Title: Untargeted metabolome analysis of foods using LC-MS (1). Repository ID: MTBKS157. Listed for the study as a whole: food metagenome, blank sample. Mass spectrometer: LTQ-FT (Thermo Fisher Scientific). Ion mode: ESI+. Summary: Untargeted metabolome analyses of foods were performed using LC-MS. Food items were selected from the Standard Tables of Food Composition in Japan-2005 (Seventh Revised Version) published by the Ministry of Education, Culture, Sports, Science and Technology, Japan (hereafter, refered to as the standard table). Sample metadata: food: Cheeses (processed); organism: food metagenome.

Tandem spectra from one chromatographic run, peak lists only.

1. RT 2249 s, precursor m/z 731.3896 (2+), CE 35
565.642; 16
574.105; 78
581.540; 27
616.137; 40
639.026; 33
641.362; 20
647.453; 44
648.076; 37
656.489; 37
657.187; 22
665.456; 100
666.085; 77
674.477; 17
714.576; 18
722.864; 83
723.565; 31
788.461; 20
821.521; 19
1014.586; 17
1129.681; 17
1146.663; 41
1147.683; 22

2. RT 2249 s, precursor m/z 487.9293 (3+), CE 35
432.304; 34
464.599; 77
573.960; 30
574.599; 29
647.694; 100
648.690; 16
696.197; 11

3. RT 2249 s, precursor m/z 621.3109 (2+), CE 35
245.154; 5
263.150; 25
382.315; 5
490.484; 13
499.568; 26
539.074; 5
547.852; 10
555.160; 7
564.035; 29
598.413; 5
601.264; 8
612.766; 24
641.443; 14
735.433; 6
756.489; 11
824.551; 5
842.495; 14
843.520; 5
884.542; 6
962.593; 5
979.520; 100
980.511; 37

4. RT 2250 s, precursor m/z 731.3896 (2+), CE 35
574.146; 34
581.459; 6
616.101; 18
638.766; 8
639.425; 9
641.450; 7
647.474; 21
648.153; 21
656.741; 19
657.612; 6
665.716; 100
666.588; 15
674.524; 8
696.181; 8
714.151; 9
723.036; 94
788.572; 7
821.529; 6
980.306; 7
1014.620; 9
1146.675; 21
1147.829; 11

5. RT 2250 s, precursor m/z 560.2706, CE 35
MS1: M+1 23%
245.081; 64
246.199; 8
316.156; 23
317.252; 5
392.223; 100
393.282; 22
542.209; 10

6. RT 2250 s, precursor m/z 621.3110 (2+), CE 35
244.977; 7
263.212; 24
490.674; 13
499.548; 35
547.872; 11
555.180; 8
564.093; 31
598.605; 6
601.237; 8
612.723; 17
613.463; 5
641.472; 16
642.536; 5
756.471; 8
824.669; 5
842.509; 12
884.582; 5
951.616; 6
961.475; 5
962.497; 6
979.564; 100
980.582; 40

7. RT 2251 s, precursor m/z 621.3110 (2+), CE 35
263.140; 26
400.086; 6
490.453; 7
499.568; 24
538.992; 7
547.994; 11
555.157; 6
564.145; 41
598.488; 6
601.300; 9
612.717; 25
613.459; 8
641.497; 14
642.515; 5
756.461; 6
824.548; 5
842.553; 12
864.490; 5
884.587; 6
979.550; 100
980.572; 44
981.566; 7

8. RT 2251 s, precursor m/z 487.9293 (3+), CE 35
432.173; 48
458.735; 7
461.064; 6
464.544; 83
465.256; 16
574.132; 63
575.018; 6
639.050; 7
647.691; 100
648.638; 17
696.008; 8
696.710; 6

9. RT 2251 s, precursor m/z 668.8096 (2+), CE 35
243.141; 4
449.340; 5
489.553; 5
498.417; 100
547.872; 26
610.856; 5
619.918; 6
995.534; 63
996.594; 9
1094.521; 6

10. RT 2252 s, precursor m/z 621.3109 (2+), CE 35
263.174; 27
364.296; 5
382.210; 6
433.930; 5
490.446; 8
499.460; 28
539.053; 7
547.845; 9
554.949; 10
564.066; 32
598.587; 7
601.244; 10
612.959; 25
641.436; 14
735.398; 6
756.487; 10
842.480; 11
884.622; 6
951.573; 7
962.575; 8
979.545; 100
980.600; 39

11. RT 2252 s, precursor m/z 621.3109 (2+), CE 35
245.047; 7
263.119; 30
490.508; 13
499.424; 19
500.103; 15
539.087; 7
547.823; 7
554.962; 8
564.047; 33
601.224; 10
612.787; 29
613.493; 7
641.429; 12
642.458; 6
756.514; 10
824.539; 6
842.548; 10
951.689; 6
962.639; 5
979.537; 100
980.531; 44
981.653; 12

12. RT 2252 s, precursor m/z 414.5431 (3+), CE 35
217.008; 7
245.037; 14
388.929; 9
402.961; 21
442.850; 9
490.522; 7
499.529; 100

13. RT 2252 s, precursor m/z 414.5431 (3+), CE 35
217.081; 6
245.005; 13
378.915; 4
388.929; 8
402.989; 22
442.831; 10
443.484; 4
490.588; 10
499.569; 100
500.461; 9

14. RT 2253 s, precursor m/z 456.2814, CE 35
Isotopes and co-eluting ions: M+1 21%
197.118; 15
226.138; 6
242.166; 62
243.058; 43
260.098; 36
307.147; 6
325.222; 21
343.321; 5
357.294; 100
410.381; 6
438.265; 17

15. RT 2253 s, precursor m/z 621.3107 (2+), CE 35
263.121; 27
382.344; 6
400.357; 5
490.450; 10
499.357; 22
499.975; 11
538.983; 6
548.098; 11
555.252; 8
564.130; 29
601.256; 8
612.714; 28
613.396; 9
641.477; 14
735.492; 5
756.566; 10
842.584; 12
961.563; 5
962.600; 6
979.552; 100
980.549; 44
981.671; 10

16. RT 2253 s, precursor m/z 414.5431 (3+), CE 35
217.015; 6
245.026; 11
378.886; 4
388.915; 10
402.928; 22
434.232; 4
442.953; 11
490.375; 7
499.534; 100

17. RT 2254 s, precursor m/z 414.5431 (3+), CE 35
217.112; 7
245.008; 13
263.160; 4
378.927; 6
388.931; 8
403.014; 24
443.067; 14
490.557; 8
499.580; 100
500.452; 7

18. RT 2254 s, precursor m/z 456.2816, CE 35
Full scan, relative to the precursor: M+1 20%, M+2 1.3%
197.212; 11
226.092; 6
242.129; 56
243.167; 36
260.168; 41
307.277; 8
325.156; 22
343.322; 5
357.314; 100
410.288; 6
438.224; 17
439.325; 4

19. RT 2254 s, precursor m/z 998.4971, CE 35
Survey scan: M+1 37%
453.142; 4
498.289; 6
597.391; 6
609.312; 6
613.496; 5
630.416; 19
682.519; 4
710.478; 36
767.431; 7
838.475; 7
848.396; 9
866.444; 72
963.578; 7
980.951; 32
981.565; 100

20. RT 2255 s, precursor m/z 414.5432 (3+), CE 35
217.062; 6
245.065; 11
388.873; 8
402.969; 26
434.160; 5
442.996; 12
490.518; 9
499.566; 100

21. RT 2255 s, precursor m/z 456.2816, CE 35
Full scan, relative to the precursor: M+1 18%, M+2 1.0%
197.050; 13
226.189; 5
242.113; 55
243.195; 36
260.193; 35
307.297; 7
325.212; 19
343.221; 9
357.299; 100
410.307; 6
438.273; 14

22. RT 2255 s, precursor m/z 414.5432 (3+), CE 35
217.033; 6
244.960; 12
263.234; 5
378.843; 4
388.923; 9
402.909; 20
442.854; 8
490.560; 6
499.535; 100
500.512; 8

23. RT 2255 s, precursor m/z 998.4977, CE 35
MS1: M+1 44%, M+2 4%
498.350; 6
597.442; 8
609.282; 6
613.452; 5
630.460; 18
682.497; 4
710.394; 37
767.483; 5
838.510; 5
848.581; 8
865.952; 6
866.578; 63
963.630; 5
980.849; 21
981.537; 100

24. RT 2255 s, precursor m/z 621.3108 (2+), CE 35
245.004; 5
263.158; 26
382.337; 6
490.551; 9
499.591; 30
538.932; 5
548.120; 12
555.199; 8
564.079; 26
565.030; 5
598.636; 5
601.318; 6
612.827; 35
613.490; 11
641.452; 11
756.435; 8
842.498; 9
867.516; 5
951.518; 5
979.538; 100
980.566; 41
981.547; 11

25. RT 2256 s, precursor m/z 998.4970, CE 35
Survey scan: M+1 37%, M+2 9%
498.245; 6
597.512; 5
609.339; 5
613.518; 4
630.476; 17
710.483; 37
767.537; 4
838.407; 6
848.566; 11
866.563; 67
963.514; 8
980.712; 17
981.586; 100

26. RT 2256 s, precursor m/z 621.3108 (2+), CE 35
245.046; 6
263.186; 27
382.319; 5
490.391; 8
499.547; 38
539.193; 7
548.077; 13
555.011; 11
564.167; 33
601.146; 9
612.749; 32
613.568; 15
641.480; 14
642.494; 6
729.388; 4
756.444; 8
824.526; 5
842.447; 11
961.623; 6
979.514; 100
980.597; 51
981.586; 11

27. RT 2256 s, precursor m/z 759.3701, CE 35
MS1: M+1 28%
402.276; 5
425.232; 10
453.211; 21
510.240; 56
533.248; 6
581.240; 40
609.210; 100
627.308; 28
723.382; 6
741.308; 18
742.328; 8

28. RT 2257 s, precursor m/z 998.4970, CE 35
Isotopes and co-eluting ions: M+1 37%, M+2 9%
453.280; 4
498.338; 8
581.319; 4
597.326; 8
609.262; 8
613.414; 4
630.453; 21
631.518; 5
682.480; 4
710.429; 41
711.465; 17
767.409; 6
838.471; 6
848.589; 9
849.553; 4
866.496; 78
867.484; 34
963.503; 6
980.981; 35
981.584; 100
982.537; 62

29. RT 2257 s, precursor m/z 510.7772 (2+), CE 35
395.856; 6
431.297; 4
436.428; 10
445.307; 100
501.868; 15
585.467; 7
790.435; 10
889.557; 6

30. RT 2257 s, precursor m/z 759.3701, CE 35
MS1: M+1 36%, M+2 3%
402.200; 5
425.188; 8
453.150; 19
510.184; 65
533.360; 4
581.287; 43
609.202; 100
627.370; 30
723.466; 6
741.250; 23
742.318; 6

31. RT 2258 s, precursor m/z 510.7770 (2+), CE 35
431.265; 4
436.318; 10
445.305; 100
501.845; 16
585.420; 7
790.429; 9
889.549; 5

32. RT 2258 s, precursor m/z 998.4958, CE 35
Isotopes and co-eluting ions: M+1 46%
498.337; 4
597.298; 6
609.292; 5
613.312; 4
630.400; 18
631.485; 6
710.378; 33
711.461; 15
838.460; 5
848.425; 7
866.493; 63
867.511; 32
963.547; 5
980.815; 14
981.503; 100
982.483; 57

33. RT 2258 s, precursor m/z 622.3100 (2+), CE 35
245.148; 5
263.165; 26
264.237; 4
490.485; 7
499.581; 27
539.111; 7
548.086; 8
554.862; 5
564.093; 27
601.261; 9
612.570; 15
613.174; 22
613.903; 5
641.424; 14
642.540; 7
756.497; 6
824.416; 5
842.470; 11
884.504; 5
979.536; 100
980.531; 42
981.512; 12

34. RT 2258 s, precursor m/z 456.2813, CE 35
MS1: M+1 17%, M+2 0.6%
197.163; 17
225.014; 4
226.162; 6
242.145; 75
243.151; 57
244.198; 8
260.139; 47
261.127; 4
307.227; 8
325.215; 25
326.242; 6
343.218; 7
357.274; 100
358.360; 26
410.360; 6
438.267; 18
439.254; 10

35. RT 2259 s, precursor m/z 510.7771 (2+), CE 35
395.817; 4
436.453; 10
445.278; 100
501.850; 15
585.411; 7
790.428; 10
889.499; 5

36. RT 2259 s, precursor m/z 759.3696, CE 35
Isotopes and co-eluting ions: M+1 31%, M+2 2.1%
402.168; 6
425.126; 9
453.162; 21
510.166; 61
533.312; 6
581.193; 39
609.233; 100
627.325; 27
723.480; 5
741.299; 16
742.497; 9

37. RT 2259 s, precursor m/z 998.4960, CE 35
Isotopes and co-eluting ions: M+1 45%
498.303; 7
510.306; 5
597.407; 9
609.293; 5
613.388; 5
630.471; 22
631.484; 10
710.374; 39
711.465; 25
767.470; 4
838.521; 6
848.431; 9
849.588; 5
866.443; 66
867.488; 56
964.581; 6
980.788; 13
981.505; 100
982.507; 95

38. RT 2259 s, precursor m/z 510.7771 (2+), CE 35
395.901; 5
431.394; 4
436.443; 10
445.436; 100
501.960; 15
585.336; 8
790.457; 7
889.535; 4

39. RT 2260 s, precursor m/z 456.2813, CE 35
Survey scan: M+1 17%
197.055; 17
226.133; 6
242.166; 70
243.102; 53
244.172; 7
260.111; 46
261.219; 6
307.209; 8
325.178; 24
326.247; 4
343.259; 7
357.273; 100
358.244; 21
410.335; 6
438.264; 16
439.291; 8

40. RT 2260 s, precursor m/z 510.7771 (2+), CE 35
436.423; 10
445.423; 100
501.954; 15
585.363; 7
790.416; 7
889.556; 4

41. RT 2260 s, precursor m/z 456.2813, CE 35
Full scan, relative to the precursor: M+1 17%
196.983; 23
226.109; 6
242.166; 71
243.147; 59
244.181; 5
260.118; 48
307.253; 7
325.196; 29
343.303; 5
357.242; 100
358.208; 21
410.306; 6
438.258; 18
439.285; 9

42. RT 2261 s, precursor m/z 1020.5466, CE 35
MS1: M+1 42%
355.185; 10
436.320; 18
454.354; 17
585.333; 46
624.418; 17
636.359; 7
698.573; 6
735.466; 6
752.379; 6
755.217; 12
790.407; 28
844.389; 5
854.427; 6
861.586; 7
865.509; 10
871.524; 8
872.481; 12
883.548; 19
889.627; 100
985.649; 23
1002.538; 20
1003.600; 22

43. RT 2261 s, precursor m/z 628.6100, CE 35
322.312; 9
435.424; 7
498.497; 15
536.221; 36
574.338; 10
582.966; 25
587.260; 100
588.207; 8
592.364; 7
617.322; 27

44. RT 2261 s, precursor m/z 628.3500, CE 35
322.351; 10
435.461; 5
456.221; 4
498.411; 21
536.089; 48
555.121; 7
574.252; 20
582.899; 37
584.254; 6
587.264; 100
588.878; 8
592.272; 9
610.357; 5
613.010; 8
617.274; 33

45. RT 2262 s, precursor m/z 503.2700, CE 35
197.166; 12
225.106; 5
243.077; 100
261.082; 67
322.196; 7
372.237; 80
390.300; 5
435.398; 15
436.418; 5
457.216; 4
463.167; 6
465.459; 17
470.131; 8
485.239; 47
487.350; 5
489.155; 4
491.755; 7
492.751; 11

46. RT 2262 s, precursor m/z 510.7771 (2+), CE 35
436.432; 10
445.449; 100
501.980; 15
585.343; 5
790.473; 6

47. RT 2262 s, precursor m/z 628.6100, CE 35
435.421; 5
498.532; 17
536.217; 25
574.232; 8
583.052; 29
587.393; 100
592.389; 5
617.295; 14

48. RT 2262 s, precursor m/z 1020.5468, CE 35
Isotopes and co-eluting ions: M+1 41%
355.262; 4
436.363; 18
454.274; 17
585.452; 44
624.499; 16
636.476; 8
735.526; 5
752.397; 4
755.418; 7
772.505; 6
790.450; 32
861.507; 7
865.635; 8
871.558; 8
872.437; 9
883.530; 18
889.543; 100
985.638; 35
1002.593; 22
1003.682; 17

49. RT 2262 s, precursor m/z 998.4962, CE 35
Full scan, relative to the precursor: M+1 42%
614.437; 5
630.573; 8
631.400; 11
632.426; 8
710.449; 9
711.428; 21
712.400; 21
769.507; 4
839.446; 4
840.493; 4
849.522; 5
850.565; 5
866.659; 8
867.525; 45
868.486; 53
965.453; 7
981.764; 14
982.508; 83
983.533; 100

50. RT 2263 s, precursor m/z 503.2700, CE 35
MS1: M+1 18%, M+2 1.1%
197.121; 12
215.105; 5
225.100; 6
243.152; 100
261.211; 63
372.242; 83
390.211; 5
422.351; 9
435.425; 7
457.465; 6
463.186; 5
465.569; 8
485.233; 49
491.793; 5
492.583; 9

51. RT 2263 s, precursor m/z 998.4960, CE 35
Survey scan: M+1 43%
598.361; 5
630.367; 6
631.398; 11
632.322; 5
710.414; 9
711.416; 23
712.463; 11
768.450; 4
849.487; 6
850.581; 4
866.657; 11
867.528; 49
868.549; 30
964.463; 5
982.468; 100
983.513; 56

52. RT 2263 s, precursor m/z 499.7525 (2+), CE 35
289.102; 6
490.250; 6
583.340; 6
597.388; 12
621.083; 6
630.534; 7
710.491; 29
735.500; 11
736.546; 4
756.425; 5
866.520; 100

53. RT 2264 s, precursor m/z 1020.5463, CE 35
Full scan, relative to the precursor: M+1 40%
355.201; 6
436.307; 20
454.303; 14
585.399; 43
624.383; 15
636.343; 9
661.600; 5
698.573; 4
735.288; 6
752.480; 7
755.466; 12
772.392; 7
790.510; 23
854.443; 6
865.493; 10
871.533; 11
872.540; 12
883.549; 18
889.491; 100
985.627; 31
1002.559; 21
1003.592; 26

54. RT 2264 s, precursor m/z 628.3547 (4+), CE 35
498.506; 6
536.165; 17
574.215; 6
583.089; 9
587.283; 50
617.256; 7
693.004; 15
730.677; 22
747.062; 4
776.994; 7
782.757; 100
803.782; 4
1907.103; 6
1936.139; 4
1947.047; 6
1957.420; 4
1966.637; 12
1982.498; 7

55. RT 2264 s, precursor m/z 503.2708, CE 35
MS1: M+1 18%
197.126; 13
225.131; 6
243.117; 100
261.131; 75
372.253; 89
390.237; 5
422.683; 4
457.369; 5
465.428; 7
485.261; 56

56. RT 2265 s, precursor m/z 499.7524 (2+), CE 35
289.080; 7
597.456; 8
630.401; 5
710.489; 40
735.504; 6
866.485; 100

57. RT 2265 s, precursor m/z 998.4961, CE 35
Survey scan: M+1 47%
610.276; 4
630.576; 8
631.545; 10
632.488; 8
710.387; 8
711.424; 24
712.455; 22
769.381; 4
849.338; 7
850.545; 5
866.999; 16
867.743; 41
868.635; 40
964.395; 5
965.426; 5
982.405; 86
983.460; 100

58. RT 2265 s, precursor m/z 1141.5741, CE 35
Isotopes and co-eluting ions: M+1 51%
444.302; 11
662.425; 6
670.470; 9
680.422; 19
698.353; 64
783.615; 6
878.565; 6
896.484; 12
965.581; 5
973.445; 6
981.594; 7
991.510; 58
1009.547; 61
1106.553; 10
1124.448; 100

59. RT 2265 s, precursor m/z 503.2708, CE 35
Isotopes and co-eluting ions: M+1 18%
197.128; 11
225.056; 7
243.061; 100
244.155; 29
261.061; 77
262.146; 21
372.180; 77
373.295; 36
390.164; 5
457.166; 4
485.234; 43
486.225; 30

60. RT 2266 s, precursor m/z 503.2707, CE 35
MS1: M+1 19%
197.111; 11
198.056; 9
226.065; 5
243.064; 94
244.154; 76
261.092; 69
262.153; 49
372.170; 57
373.229; 100
391.125; 4
458.297; 7
485.213; 14
486.271; 81

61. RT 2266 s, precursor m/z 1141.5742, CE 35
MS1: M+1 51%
438.339; 4
444.405; 12
662.486; 10
670.384; 13
680.523; 24
698.357; 96
749.479; 4
783.711; 6
811.467; 5
860.362; 5
878.519; 7
896.540; 12
915.479; 4
965.475; 5
973.526; 9
981.573; 12
991.493; 79
1009.527; 94
1106.488; 12
1123.988; 52
1124.623; 100

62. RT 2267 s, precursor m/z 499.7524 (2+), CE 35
263.251; 6
289.185; 5
369.094; 4
402.211; 7
425.877; 4
482.363; 5
546.952; 7
621.385; 4
630.452; 9
641.789; 5
710.491; 55
735.516; 11
759.429; 5
866.628; 100

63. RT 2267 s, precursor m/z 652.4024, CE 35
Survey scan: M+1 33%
244.096; 54
409.277; 18
440.249; 100
